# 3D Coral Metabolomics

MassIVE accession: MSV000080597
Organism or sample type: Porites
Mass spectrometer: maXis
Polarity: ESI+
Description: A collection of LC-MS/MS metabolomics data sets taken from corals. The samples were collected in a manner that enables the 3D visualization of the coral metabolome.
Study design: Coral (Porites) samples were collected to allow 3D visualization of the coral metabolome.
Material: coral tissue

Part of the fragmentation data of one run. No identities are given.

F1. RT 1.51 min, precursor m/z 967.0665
strong (>30%): 922.008 923.011
medium (5-30%): 308.978 388.073 924.048 523.935 595.950 349.998 757.955 820.813 618.758 696.856 537.982 211.092 701.639 233.121 254.099 922.167

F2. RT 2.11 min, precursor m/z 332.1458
strong (>30%): 149.057 105.033
medium (5-30%): 135.082 97.028 149.078 316.189 115.033 200.069 262.040 77.036 222.992 245.033 155.087 150.059 229.120 230.989 204.980 307.003

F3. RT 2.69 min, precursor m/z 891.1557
strong (>30%): 212.091 292.048 195.065 309.075
medium (5-30%): 297.004 507.024 314.032 213.094 217.048 196.072 163.065 318.987 163.039 311.082 310.078 211.835 608.971 293.103

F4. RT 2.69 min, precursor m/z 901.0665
strong (>30%): 318.985 297.005 217.046 314.033
medium (5-30%): 292.048 195.066 212.092 163.042 411.106 320.977 626.979 196.069 315.036 298.003 507.038 433.076 529.008 329.998

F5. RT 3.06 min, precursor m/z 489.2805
strong (>30%): 281.148 282.150
medium (5-30%): 217.094 123.053 299.163 355.191 145.060 132.104 217.047 456.245 384.798 155.127 271.134 119.053 183.118 319.176 253.139 332.150

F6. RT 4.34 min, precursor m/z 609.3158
strong (>30%): 609.316 282.183 186.104
medium (5-30%): 577.289 559.285 266.182 93.067 434.681 366.133 259.101 378.154 230.091 322.108 503.142 240.150 311.210 361.141 287.157

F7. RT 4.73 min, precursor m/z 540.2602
strong (>30%): 540.261 374.122 421.247 342.098
medium (5-30%): 448.213 538.295 109.102 402.221 343.093 228.137 238.087 299.110 493.279 508.231 510.246 312.085 307.121 494.246

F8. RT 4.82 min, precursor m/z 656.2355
strong (>30%): 656.232
medium (5-30%): 542.161 143.080 511.171 328.228 228.175 381.692 586.269 627.277 509.169 414.219 330.207 332.255 508.236 597.212 625.182 437.691 525.268

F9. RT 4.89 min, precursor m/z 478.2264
strong (>30%): 266.079 478.221
medium (5-30%): 308.096 332.126 280.167 161.083 307.087 338.116 227.099 293.074 372.192 122.106 228.123 368.107 445.232 185.098 216.075 224.090

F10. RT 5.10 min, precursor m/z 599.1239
strong (>30%): 517.169 519.167 567.092 499.160 501.161 469.130 467.128 485.141 518.168 565.102 487.143 352.026
medium (5-30%): 599.126 334.999 334.012 294.178 312.192 520.173

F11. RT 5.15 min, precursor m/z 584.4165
strong (>30%): 566.403 328.230 567.408 236.151 391.133 295.188
medium (5-30%): 209.107 246.083 164.071 464.236 386.203 321.118 166.135 398.717 404.166 550.311 254.114 568.417

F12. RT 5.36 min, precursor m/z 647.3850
strong (>30%): 647.385
medium (5-30%): 328.194 176.068 330.210 343.224 570.354 615.356 304.174 315.214 314.209 184.069 529.284 292.169 364.155 461.218
weak (<5%): 597.349 433.236 569.349

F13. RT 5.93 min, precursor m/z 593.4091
strong (>30%): 593.408 296.203
medium (5-30%): 299.216 320.188 152.143 282.185 298.214 228.137 433.328 225.093 400.215 297.205 365.259 105.064 66.902 214.083 230.174 135.119

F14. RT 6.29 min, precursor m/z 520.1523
strong (>30%): 420.063 488.130 324.123 486.138 350.002 418.066 338.134 310.143 392.184 325.127 421.063 296.124
medium (5-30%): 378.207 490.141 238.122 195.026 297.135 489.134

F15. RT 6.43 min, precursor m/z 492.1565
strong (>30%): 325.014 323.016 326.016 490.156 238.979 392.070 492.158 390.066
medium (5-30%): 460.140 296.126 310.144 324.022 240.101 311.154 297.130 236.979 184.074 282.151

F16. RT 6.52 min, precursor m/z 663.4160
strong (>30%): 326.212 306.184
medium (5-30%): 294.185 327.216 631.386 599.359 296.201 159.069 632.401 278.192 600.358 336.198 238.121 307.187 295.186 543.387 123.119
weak (<5%): 661.466

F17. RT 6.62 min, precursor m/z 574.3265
strong (>30%): 313.273 314.273 239.238
medium (5-30%): 240.243 149.021 257.250 541.309 270.314 258.247 130.067 83.081 197.116 231.088 183.110 454.226 85.102 239.144 332.023

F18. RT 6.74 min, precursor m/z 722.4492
strong (>30%): 703.434 704.435 450.337 719.465 718.444 722.454 344.215 268.213 109.100 363.214 687.428 315.211 176.075
medium (5-30%): 328.222 348.250 296.198 58.990 505.298

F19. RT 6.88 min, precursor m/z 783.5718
strong (>30%): 403.281 404.286
medium (5-30%): 405.291 406.120 363.287
weak (<5%): 517.488 236.104 399.250 331.733 403.348 749.463 382.302 725.428 437.312 609.285 615.276 452.244 145.098

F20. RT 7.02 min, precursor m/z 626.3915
strong (>30%): 626.383
medium (5-30%): 481.319 296.197 107.086 594.385 593.373 499.327 575.363 345.193 460.246 294.179 160.083 234.090 440.228 549.256 249.092 595.367 326.210

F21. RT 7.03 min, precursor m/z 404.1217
strong (>30%): 236.976 238.975 304.032 237.981 158.058
medium (5-30%): 159.067 306.024 130.065 131.071 135.116 286.118 210.090 210.978 186.122 167.138 91.063 404.123 278.198

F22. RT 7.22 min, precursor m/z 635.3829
strong (>30%): 635.383 575.355 543.342 576.374 603.363 574.354
medium (5-30%): 571.340 312.201 615.380 333.238 439.232 469.247 622.432 506.223 280.195 535.239 339.131 296.199

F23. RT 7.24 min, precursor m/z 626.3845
strong (>30%): 626.386 298.212
medium (5-30%): 441.245 624.404 591.352 592.370 444.253 328.191 576.353 313.198 424.222 596.370 523.293 207.108 296.214 546.222 481.324 607.393

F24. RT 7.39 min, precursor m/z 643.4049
strong (>30%): 341.178
medium (5-30%): 325.210 347.198 640.400 641.397 342.178 331.226 326.210 337.100 135.120 442.270 298.215 555.311 608.398 294.185 335.259 177.174 500.481

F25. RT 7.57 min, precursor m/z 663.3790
strong (>30%): 663.380 571.331 603.355 624.400 324.194 452.235 631.359
medium (5-30%): 573.351 572.331 487.262 380.148 407.200 312.195 435.212 661.458 503.262 544.339 159.129

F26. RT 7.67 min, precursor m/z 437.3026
strong (>30%): 112.998
medium (5-30%): 169.025 95.083 167.025 110.100 197.052 267.091 195.101 184.133 87.045 170.029 214.080 309.187 167.082 97.097 254.147 262.098 99.048

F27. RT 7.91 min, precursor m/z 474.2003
strong (>30%): 307.057 474.198 309.054
medium (5-30%): 341.043 200.142 250.991 444.178 446.181 445.199 308.060 376.107 252.991 310.061 421.688 369.217 135.114 266.143 348.259

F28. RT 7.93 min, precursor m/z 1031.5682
strong (>30%): 659.249 660.249
medium (5-30%): 661.257 395.315 396.322 661.400 371.275 334.171 663.513 833.745 351.189 695.345 696.404 706.507 716.380
weak (<5%): 520.305 349.265 1004.357

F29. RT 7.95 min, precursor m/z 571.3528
strong (>30%): 571.350 539.322 312.196 228.137 507.303 540.330
medium (5-30%): 313.202 508.303 280.172 541.337 458.259 229.144 373.188 146.059 459.265 132.079 413.257 260.167

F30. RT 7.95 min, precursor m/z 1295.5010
strong (>30%): 659.248 660.249
medium (5-30%): 661.254 637.255
weak (<5%): 612.282 661.397 623.161 659.151 564.352 288.982 499.434 661.000 474.520 645.298 659.396 198.046 237.083 329.832

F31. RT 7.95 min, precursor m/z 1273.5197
strong (>30%): 637.264
medium (5-30%): 638.268 575.361 619.251 620.255 640.424 639.272 607.385 632.255 639.431 576.374 1193.055 630.372 600.038 636.872 637.126 801.793 638.091

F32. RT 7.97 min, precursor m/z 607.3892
strong (>30%): 567.296 591.253
medium (5-30%): 503.245 531.249 593.271 560.230 550.256 504.249 107.084 567.417 296.203 515.248 604.367 405.265 559.230 202.140 485.231 535.271

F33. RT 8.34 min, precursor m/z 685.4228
strong (>30%): 685.415 683.414 682.408
medium (5-30%): 527.336 622.376 372.211 294.140 440.217 118.068 214.960 654.389 94.061 651.413 356.157 296.203 327.235 284.204 141.128

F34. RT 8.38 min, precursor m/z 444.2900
strong (>30%): 209.082 444.295
medium (5-30%): 147.091 278.155 94.069 248.139 254.172 324.114 344.202 99.082 210.083 255.715 412.275 279.154 96.134 93.064 135.133 201.159

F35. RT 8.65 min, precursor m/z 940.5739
strong (>30%): 518.494
medium (5-30%): 500.482 519.498 501.484 520.494 760.505 290.214 141.123 696.295 481.697 172.070 519.573 167.133 215.184 423.282 938.636 326.214 358.946

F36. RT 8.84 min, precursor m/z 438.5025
strong (>30%): 438.505
medium (5-30%): 112.998 242.281 363.288 105.092 214.255 314.195
weak (<5%): 137.000 121.046 364.303 249.965 75.038 226.130 270.312 365.294 296.198 419.471 137.095

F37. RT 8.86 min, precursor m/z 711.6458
strong (>30%): 367.318
medium (5-30%): 368.321 369.325 260.239 195.119 133.082 400.239 209.136 674.603 512.445 367.377 159.114 228.176 95.049 350.690 294.186 681.503 302.865

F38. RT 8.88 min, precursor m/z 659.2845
strong (>30%): 659.284
medium (5-30%): 629.267 326.212 628.266 327.214 527.200 657.469 627.270 542.231 630.270 509.192 595.230 216.031 171.112 143.080 99.081 162.091 203.139

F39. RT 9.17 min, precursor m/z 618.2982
strong (>30%): 616.299 618.301
medium (5-30%): 236.982 238.979 374.099 264.000 469.309 242.839 403.180 517.218 406.122 451.147 195.929 306.032 237.986 376.110 143.068 468.296

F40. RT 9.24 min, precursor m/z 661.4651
strong (>30%): 661.461 335.255 336.256
medium (5-30%): 326.209 168.036 294.186 659.241 600.457 239.086 581.217 641.237 658.243 600.427 268.203 436.245 184.898 363.245 337.265

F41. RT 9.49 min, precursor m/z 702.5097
strong (>30%): 702.511 377.305 378.304
medium (5-30%): 670.474 379.300 316.737 53.977 199.131 565.222 569.194 643.558 362.249 327.216 562.192 221.121 223.899 640.470 153.005

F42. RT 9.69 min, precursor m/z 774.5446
strong (>30%): 774.547
medium (5-30%): 256.819 357.692 430.699 603.230 344.227 328.670 329.149 621.970 499.131 141.023 179.185 526.822 193.087 370.746 427.752 479.765 521.331

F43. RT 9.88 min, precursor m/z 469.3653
strong (>30%): 469.360
medium (5-30%): 467.541 441.326 466.531 236.862 122.980 450.370 94.067 283.172 325.116 173.151 359.168 161.090 180.104 427.310 467.325 310.159 410.339

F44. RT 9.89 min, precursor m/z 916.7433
strong (>30%): 469.365 470.368
medium (5-30%): 469.422
weak (<5%): 233.069 468.352 536.641 161.138 472.370 748.489 397.198 436.133 223.750 627.421 464.163 543.269 623.260 470.493 430.394

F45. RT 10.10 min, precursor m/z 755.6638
strong (>30%): 432.694 488.658 434.687 490.655 486.656 370.737 372.738 430.697
medium (5-30%): 165.091 428.696 492.654 544.619 436.680 254.820 316.776 376.727 485.701 484.731

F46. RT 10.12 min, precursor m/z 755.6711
strong (>30%): 432.693 488.656 434.687 430.696 374.732 256.821
medium (5-30%): 428.700 546.608 436.680 485.708 372.739 486.651 487.693 369.224 544.620 378.721 254.821 239.008

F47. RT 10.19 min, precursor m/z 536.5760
strong (>30%): 536.576 282.278
medium (5-30%): 481.260 260.222 284.295 299.309 80.948 347.914 207.094 134.019 361.205 196.866 142.940 147.086 310.327 137.055 184.887 245.039

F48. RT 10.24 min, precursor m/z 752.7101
strong (>30%): 432.695 430.695 488.656 434.689 486.659 374.738 485.693 490.658 256.821
medium (5-30%): 427.736 431.732 428.696 372.735 483.697 482.726 487.691 196.862 376.736

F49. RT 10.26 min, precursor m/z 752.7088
strong (>30%): 432.694 374.736 430.697 490.655
medium (5-30%): 376.733 485.693 488.657 427.739 486.661 372.737 428.693 256.823 483.700 198.859 370.739 434.692 429.736 378.744

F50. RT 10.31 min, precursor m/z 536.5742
strong (>30%): 536.577 282.280
medium (5-30%): 95.084 464.961 254.241 144.938 188.032 250.128 285.292 250.160 284.293 283.260 264.259 149.930 254.118 161.012 242.850 200.865

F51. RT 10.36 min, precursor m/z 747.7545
strong (>30%): 372.735 374.733 430.693 427.740 428.702 480.745 425.741 370.741 371.779
medium (5-30%): 423.738 369.779 429.735 258.821 316.765 204.758 376.733 483.699 420.792

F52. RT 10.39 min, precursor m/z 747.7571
strong (>30%): 430.697 374.734 372.739 370.738 427.738 428.703 432.693 425.746 477.786 369.780 429.732 376.730 424.786
medium (5-30%): 371.777 256.821 483.692 367.780 314.780

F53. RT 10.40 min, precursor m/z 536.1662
strong (>30%): 299.062 281.050 284.295 300.064
medium (5-30%): 282.281 282.048 344.977 167.057 283.031 341.021 417.031 346.971 226.050 416.034 225.046 241.823 359.026 239.091

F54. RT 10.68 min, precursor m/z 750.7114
strong (>30%): 430.694 432.694 428.698 374.733 372.735 488.658 483.699
medium (5-30%): 427.739 486.656 485.690 480.733 434.690 376.732 196.860 256.819 429.732 536.690 371.770

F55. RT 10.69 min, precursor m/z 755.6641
strong (>30%): 432.692 488.651 434.689 490.651 430.694 486.653 546.613 436.684
medium (5-30%): 428.694 376.733 487.696 254.820 372.728 486.719 539.664 374.738 485.690 483.702

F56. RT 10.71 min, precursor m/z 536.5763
strong (>30%): 536.575 282.279
medium (5-30%): 185.065 190.058 281.289 328.299 333.201 97.101 195.012 341.375 449.240 289.128 487.713 533.739 534.332 232.065 254.827 275.825

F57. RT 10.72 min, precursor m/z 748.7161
strong (>30%): 372.736 430.698 374.735 427.738 428.698 429.733 425.742 482.740 369.778 483.696 432.695
medium (5-30%): 376.732 316.776 481.694 370.742 258.816 485.689 434.694

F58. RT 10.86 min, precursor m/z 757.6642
strong (>30%): 490.650 488.655 434.690 256.821 432.694 372.738 548.610 436.689
medium (5-30%): 546.612 544.619 314.783 430.697 486.657 254.820 428.698 265.789 424.341 192.141

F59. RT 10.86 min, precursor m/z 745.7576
strong (>30%): 372.738 425.735 370.738 430.696 427.738 367.784 428.700 314.780 374.735 369.779 423.738 478.748
medium (5-30%): 376.730 420.785 480.738 371.778 422.783 481.701

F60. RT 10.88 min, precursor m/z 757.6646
strong (>30%): 490.652 430.701 488.661 434.690 492.651 546.604 256.818 486.656
medium (5-30%): 254.824 548.620 372.736 432.691 370.741 543.640 544.618 374.735 428.699 383.754
